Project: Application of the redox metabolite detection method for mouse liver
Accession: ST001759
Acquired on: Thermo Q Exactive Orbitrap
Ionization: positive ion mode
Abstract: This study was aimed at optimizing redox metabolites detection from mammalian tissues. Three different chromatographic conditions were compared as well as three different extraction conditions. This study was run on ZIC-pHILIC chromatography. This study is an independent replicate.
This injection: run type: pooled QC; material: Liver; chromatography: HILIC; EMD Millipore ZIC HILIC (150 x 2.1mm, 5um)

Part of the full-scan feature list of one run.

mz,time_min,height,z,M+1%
759.571,8.64,5.6e4,-,-
342.131,8.64,4.1e4,-,-
201.087,8.64,4.1e4,-,-
211.058,8.64,4.1e4,-,-
308.027,8.64,3.7e4,-,-
399.098,8.66,1.2e5,-,-
193.082,8.66,1.1e5,-,-
385.149,8.66,1.1e5,-,-
338.182,8.66,1.0e5,-,-
269.116,8.66,9.6e4,-,-
551.114,8.66,9.0e4,-,-
415.092,8.66,7.5e4,-,-
178.071,8.66,6.1e4,-,-
406.100,8.66,6.0e4,-,-
208.073,8.66,4.7e4,-,-
129.139,8.66,4.7e4,-,-
566.155,8.66,3.9e4,-,-
611.183,8.66,3.9e4,-,-
372.065,8.66,3.7e4,-,-
116.107,8.66,3.4e4,-,-
415.075,8.69,2.4e5,-,-
407.096,8.69,2.1e5,-,-
567.091,8.69,1.4e5,-,-
543.118,8.69,1.2e5,-,-
140.002,8.69,9.0e4,-,-
290.075,8.69,6.8e4,-,-
414.177,8.69,6.8e4,-,-
292.121,8.69,4.7e4,-,-
252.144,8.69,4.3e4,-,-
101.017,8.69,4.3e4,-,-
589.073,8.69,3.9e4,-,-
227.102,8.69,3.8e4,-,-
579.151,8.69,3.6e4,-,-
596.231,8.69,3.3e4,-,-
143.019,8.69,2.8e4,-,-
82.052,8.71,1.9e5,-,-
125.076,8.71,1.8e5,-,-
687.147,8.71,1.8e5,-,-
158.084,8.71,1.4e5,-,-
665.164,8.71,1.4e5,1,48
165.051,8.71,1.2e5,-,-
214.091,8.71,1.0e5,-,-
703.111,8.71,1.0e5,-,-
709.127,8.71,9.5e4,-,-
535.119,8.71,8.0e4,-,-
235.169,8.71,7.9e4,-,-
294.109,8.71,7.6e4,-,-
408.079,8.71,6.3e4,-,-
74.099,8.71,6.3e4,-,-
301.074,8.71,5.7e4,-,-
339.059,8.71,5.0e4,-,-
291.068,8.71,4.6e4,-,-
175.072,8.71,4.3e4,-,-
759.215,8.71,4.2e4,-,-
206.039,8.71,3.4e4,-,-
551.096,8.74,1.1e5,-,-
215.102,8.74,6.8e4,-,-
186.160,8.74,6.2e4,-,-
74.014,8.74,4.6e4,-,-
328.090,8.76,1.5e5,-,-
81.045,8.76,9.8e4,-,-
388.172,8.76,7.0e4,-,-
411.063,8.76,5.1e4,-,-
389.103,8.76,5.1e4,-,-
101.107,8.76,4.3e4,-,-
74.013,8.76,4.1e4,-,-
544.075,8.76,3.8e4,-,-
617.178,8.76,2.5e4,-,-
318.129,8.79,1.3e5,-,-
251.123,8.79,1.1e5,-,-
253.022,8.79,1.1e5,-,-
93.045,8.79,7.2e4,-,-
469.078,8.79,6.7e4,-,-
710.094,8.79,6.0e4,-,-
367.065,8.81,2.1e5,-,-
83.060,8.81,1.7e5,-,-
112.087,8.81,1.1e5,-,-
161.096,8.81,1.1e5,-,-
164.084,8.81,1.1e5,-,-
161.092,8.81,1.1e5,-,-
138.066,8.81,1.1e5,-,-
111.055,8.81,9.9e4,-,-
544.174,8.81,7.3e4,-,-
369.061,8.81,7.3e4,-,-
234.185,8.81,7.1e4,-,-
209.033,8.81,7.1e4,-,-
333.569,8.81,5.9e4,-,-
167.107,8.81,5.2e4,-,-
124.024,8.81,4.4e4,-,-
708.486,8.81,3.2e4,-,-
276.191,8.84,2.3e5,-,-
401.214,8.84,2.0e5,-,-
132.070,8.84,1.9e5,-,-
288.059,8.84,1.1e5,-,-
111.068,8.84,8.5e4,-,-
95.060,8.84,7.5e4,-,-
221.003,8.84,6.3e4,-,-
370.121,8.84,5.7e4,-,-
575.112,8.84,5.6e4,-,-
277.139,8.84,5.1e4,-,-
143.107,8.84,3.1e4,-,-
386.073,8.86,1.7e5,-,-
395.049,8.86,1.2e5,-,-
309.128,8.86,1.1e5,-,-
281.029,8.86,1.1e5,-,-
480.082,8.86,1.0e5,-,-
379.071,8.86,9.5e4,-,-
156.088,8.86,9.1e4,-,-
822.433,8.86,7.6e4,-,-
458.167,8.86,6.9e4,-,-
156.057,8.86,6.2e4,-,-
219.995,8.86,5.8e4,-,-
758.219,8.86,5.3e4,-,-
403.044,8.89,1.3e5,-,-
114.055,8.89,1.1e5,-,-
145.049,8.89,1.1e5,-,-
169.986,8.89,9.8e4,-,-
246.090,8.89,9.7e4,-,-
156.130,8.89,9.5e4,-,-
571.081,8.89,9.3e4,-,-
337.011,8.89,8.7e4,-,-
126.055,8.89,8.2e4,-,-
156.026,8.89,8.1e4,-,-
205.047,8.89,7.2e4,-,-
316.059,8.89,7.1e4,-,-
220.093,8.89,5.2e4,-,-
173.092,8.89,3.8e4,-,-
86.060,8.91,1.6e5,-,-
383.039,8.91,1.2e5,-,-
127.039,8.91,7.7e4,-,-
83.271,8.91,5.4e4,-,-
413.997,8.94,2.2e5,-,-
405.107,8.94,1.5e5,-,-
824.093,8.94,1.5e5,-,-
265.085,8.94,1.4e5,-,-
495.066,8.94,1.3e5,-,-
445.162,8.94,9.0e4,-,-
84.043,8.94,7.7e4,-,-
538.163,8.94,6.0e4,-,-
98.984,8.96,2.2e5,-,-
174.040,8.96,1.3e5,-,-
203.102,8.96,1.0e5,-,-
284.106,8.96,9.9e4,-,-
101.017,8.96,8.1e4,-,-
172.169,8.96,8.1e4,-,-
86.096,8.96,7.4e4,-,-
281.061,8.96,5.2e4,-,-
774.077,8.98,2.0e5,-,-
88.076,8.98,2.0e5,-,-
395.024,8.98,1.5e5,-,-
620.080,8.98,1.4e5,-,-
532.088,8.98,1.3e5,-,-
536.118,8.98,9.9e4,-,-
833.141,8.98,9.8e4,-,-
193.143,8.98,9.6e4,-,-
270.054,8.98,9.2e4,-,-
171.100,8.98,9.0e4,-,-
115.050,8.98,8.0e4,-,-
375.096,9.01,1.6e5,-,-
577.158,9.01,1.5e5,-,-
465.098,9.01,1.4e5,-,-
71.073,9.01,7.0e4,-,-
94.062,9.01,6.0e4,-,-
98.984,9.03,2.3e5,-,-
147.068,9.03,1.9e5,-,-
473.084,9.03,1.8e5,-,-
605.172,9.03,1.4e5,-,-
97.027,9.03,1.4e5,-,-
87.016,9.03,1.3e5,-,-
664.462,9.03,8.8e4,-,-
795.056,9.03,7.6e4,-,-
848.126,9.06,2.1e5,-,-
126.015,9.06,2.1e5,-,-
361.056,9.08,2.0e5,-,-
367.149,9.08,1.4e5,-,-
125.984,9.08,1.4e5,-,-
298.039,9.08,8.3e4,-,-
188.102,9.08,8.3e4,-,-
362.083,9.08,7.9e4,-,-
250.188,9.08,6.9e4,-,-
119.035,9.08,6.6e4,-,-
273.018,9.11,2.3e5,-,-
268.104,9.11,9.2e4,-,-
314.136,9.11,8.1e4,-,-
80.964,9.11,7.9e4,-,-
141.018,9.13,1.4e5,-,-
753.090,9.13,1.3e5,-,-
130.056,9.16,2.4e5,-,-
876.108,9.16,2.1e5,-,-
147.123,9.16,1.8e5,-,-
130.089,9.16,1.7e5,-,-
217.129,9.16,1.3e5,-,-
147.087,9.16,1.1e5,-,-
304.299,9.16,1.1e5,-,-
438.378,9.16,1.0e5,-,-
256.012,9.16,1.0e5,-,-
465.015,9.16,9.8e4,-,-
130.058,9.16,9.7e4,-,-
237.196,9.16,8.8e4,-,-
378.046,9.16,8.1e4,-,-
85.052,9.16,6.7e4,-,-
102.091,9.16,6.6e4,-,-
75.093,9.16,4.6e4,-,-
458.100,9.18,2.0e5,-,-
190.118,9.18,1.7e5,-,-
229.118,9.18,1.7e5,-,-
247.092,9.18,1.3e5,-,-
340.000,9.18,9.9e4,-,-
583.114,9.18,9.1e4,-,-
518.092,9.18,9.1e4,-,-
85.028,9.18,8.6e4,-,-
545.460,9.18,6.7e4,-,-
159.076,9.18,6.2e4,-,-
115.112,9.18,5.9e4,-,-
156.138,9.18,5.4e4,-,-
520.084,9.21,1.1e5,-,-
403.232,9.21,1.1e5,-,-
282.221,9.21,8.7e4,-,-
139.050,9.21,8.2e4,-,-
645.098,9.21,7.0e4,-,-
230.044,9.21,6.4e4,-,-
161.092,9.21,5.9e4,-,-
914.144,9.23,2.3e5,-,-
522.120,9.23,2.1e5,-,-
582.590,9.23,1.5e5,-,-
648.062,9.23,1.4e5,-,-
330.008,9.23,1.3e5,-,-
246.022,9.23,9.0e4,-,-
790.133,9.23,7.5e4,-,-
239.102,9.23,6.7e4,-,-
611.183,9.23,6.1e4,-,-
424.363,9.23,5.7e4,-,-
409.183,9.23,5.7e4,-,-
374.063,9.23,5.6e4,-,-
183.149,9.23,5.4e4,-,-
708.129,9.25,1.9e5,-,-
319.149,9.25,1.7e5,-,-
240.096,9.25,1.3e5,-,-
833.143,9.25,1.0e5,-,-
250.086,9.25,8.9e4,-,-
261.242,9.25,6.9e4,-,-
294.227,9.25,5.5e4,-,-
312.167,9.25,5.5e4,-,-
139.112,9.25,5.2e4,-,-
192.138,9.25,5.1e4,-,-
760.582,9.25,4.7e4,-,-
83.271,9.25,3.7e4,-,-
130.054,9.28,2.5e5,-,-
428.036,9.28,2.0e5,-,-
130.043,9.28,1.8e5,-,-
210.089,9.28,1.8e5,-,-
524.056,9.28,1.1e5,-,-
87.055,9.28,9.2e4,-,-
112.039,9.28,8.3e4,-,-
163.075,9.28,7.8e4,-,-
403.305,9.28,6.1e4,-,-
73.789,9.30,2.1e5,-,-
789.130,9.30,2.1e5,-,-
147.089,9.30,1.1e5,-,-
128.082,9.30,9.9e4,-,-
538.163,9.30,6.5e4,-,-
73.901,9.30,6.4e4,-,-
394.352,9.30,6.2e4,-,-
101.096,9.30,4.7e4,-,-
226.050,9.30,3.8e4,-,-
272.171,9.33,1.1e5,-,-
936.124,9.33,7.6e4,-,-
267.097,9.33,6.8e4,-,-
340.393,9.33,6.6e4,-,-
380.241,9.33,6.3e4,-,-
116.034,9.33,4.7e4,-,-
708.487,9.33,4.2e4,-,-
301.114,9.33,3.8e4,-,-
151.112,9.33,3.3e4,-,-
448.363,9.35,2.2e5,1,25
235.129,9.35,1.8e5,-,-
480.083,9.35,1.5e5,-,-
811.111,9.35,1.5e5,-,-
124.087,9.35,1.4e5,-,-
177.123,9.35,1.4e5,-,-
333.107,9.35,1.3e5,-,-
434.334,9.35,9.7e4,-,-
173.092,9.35,9.1e4,-,-
188.176,9.35,8.9e4,-,-
610.183,9.35,8.4e4,-,-
304.175,9.35,7.7e4,-,-
435.300,9.35,7.4e4,-,-
730.110,9.35,6.5e4,-,-
117.102,9.35,5.8e4,-,-
408.272,9.35,5.5e4,-,-
210.196,9.35,4.4e4,-,-
121.040,9.35,4.4e4,-,-
225.054,9.35,4.4e4,-,-
129.102,9.35,3.4e4,-,-
340.160,9.35,3.3e4,-,-
169.986,9.38,2.2e5,-,-
464.373,9.38,1.6e5,-,-
151.048,9.38,1.4e5,-,-
137.046,9.38,1.2e5,-,-
111.092,9.38,1.2e5,-,-
138.055,9.38,9.4e4,-,-
489.398,9.38,7.6e4,-,-
152.032,9.38,7.6e4,-,-
620.435,9.38,7.5e4,-,-
115.123,9.38,7.5e4,-,-
132.102,9.38,7.2e4,-,-
144.102,9.38,6.8e4,-,-
232.154,9.38,6.2e4,-,-
350.326,9.38,5.5e4,-,-
203.183,9.38,5.3e4,-,-
144.138,9.38,5.2e4,-,-
150.112,9.38,5.2e4,-,-
472.339,9.38,5.1e4,-,-
120.044,9.38,4.7e4,-,-
358.980,9.38,4.4e4,-,-
142.123,9.38,4.3e4,-,-
357.283,9.38,4.0e4,-,-
115.075,9.38,3.7e4,-,-
158.118,9.38,3.6e4,-,-
291.068,9.38,3.6e4,-,-
477.397,9.38,3.5e4,-,-
431.384,9.38,3.3e4,-,-
185.092,9.38,3.1e4,-,-
143.107,9.38,3.0e4,-,-
400.305,9.38,2.9e4,-,-
185.032,9.40,1.1e5,-,-
444.331,9.40,5.0e4,-,-
496.047,9.40,4.5e4,-,-
178.035,9.40,4.5e4,-,-
229.235,9.40,3.9e4,-,-
155.043,9.43,1.8e5,-,-
191.040,9.43,6.5e4,-,-
502.065,9.45,1.9e5,1,19
221.003,9.45,1.0e5,-,-
157.074,9.45,3.3e4,-,-
305.268,9.45,3.0e4,-,-
411.063,9.45,2.6e4,-,-
309.129,9.48,2.1e5,-,-
365.105,9.48,2.0e5,1,14
348.089,9.48,1.8e5,-,-
357.063,9.48,1.8e5,-,-
364.121,9.48,1.5e5,-,-
290.086,9.48,1.5e5,-,-
407.269,9.48,1.4e5,-,-
333.069,9.48,1.2e5,-,-
139.018,9.48,1.1e5,-,-
476.394,9.48,1.0e5,-,-
323.144,9.48,8.9e4,-,-
246.181,9.48,8.9e4,-,-
204.134,9.48,8.6e4,-,-
559.023,9.48,5.7e4,-,-
90.091,9.48,5.1e4,-,-
236.095,9.48,4.4e4,-,-
702.129,9.48,3.7e4,-,-
241.154,9.48,3.7e4,-,-
160.181,9.48,2.9e4,-,-
381.079,9.48,2.6e4,-,-
201.087,9.48,2.3e4,-,-
172.141,9.48,2.3e4,-,-
175.108,9.50,1.4e5,-,-
308.097,9.50,9.7e4,-,-
128.953,9.50,7.6e4,-,-
232.043,9.50,6.9e4,-,-
134.081,9.50,6.5e4,-,-
219.097,9.50,5.6e4,-,-
131.081,9.50,4.9e4,-,-
329.193,9.50,4.8e4,-,-
333.112,9.50,4.4e4,-,-
214.032,9.50,4.0e4,-,-
106.086,9.50,3.1e4,-,-
225.196,9.50,2.8e4,-,-
237.108,9.50,2.6e4,-,-
141.066,9.50,2.3e4,-,-
288.118,9.53,2.2e5,1,15
687.147,9.53,2.1e5,1,37
709.129,9.53,1.6e5,1,24
665.164,9.53,1.5e5,-,-
345.126,9.53,1.4e5,-,-
399.032,9.53,1.2e5,-,-
276.119,9.53,8.1e4,-,-
492.405,9.53,7.9e4,-,-
371.315,9.53,6.8e4,-,-
373.039,9.53,6.8e4,-,-
448.290,9.53,6.0e4,-,-
198.089,9.53,5.6e4,-,-
420.154,9.53,4.2e4,-,-
166.107,9.53,3.7e4,-,-
138.091,9.53,2.7e4,-,-
703.111,9.55,6.2e4,-,-
244.165,9.55,6.1e4,-,-
296.085,9.55,5.0e4,-,-
412.059,9.55,4.8e4,-,-
301.187,9.55,4.0e4,-,-
393.024,9.55,3.9e4,-,-
240.142,9.55,3.7e4,-,-
226.116,9.55,3.7e4,-,-
725.093,9.55,3.6e4,-,-
347.156,9.55,3.4e4,-,-
522.104,9.55,3.0e4,-,-
120.044,9.55,2.9e4,-,-
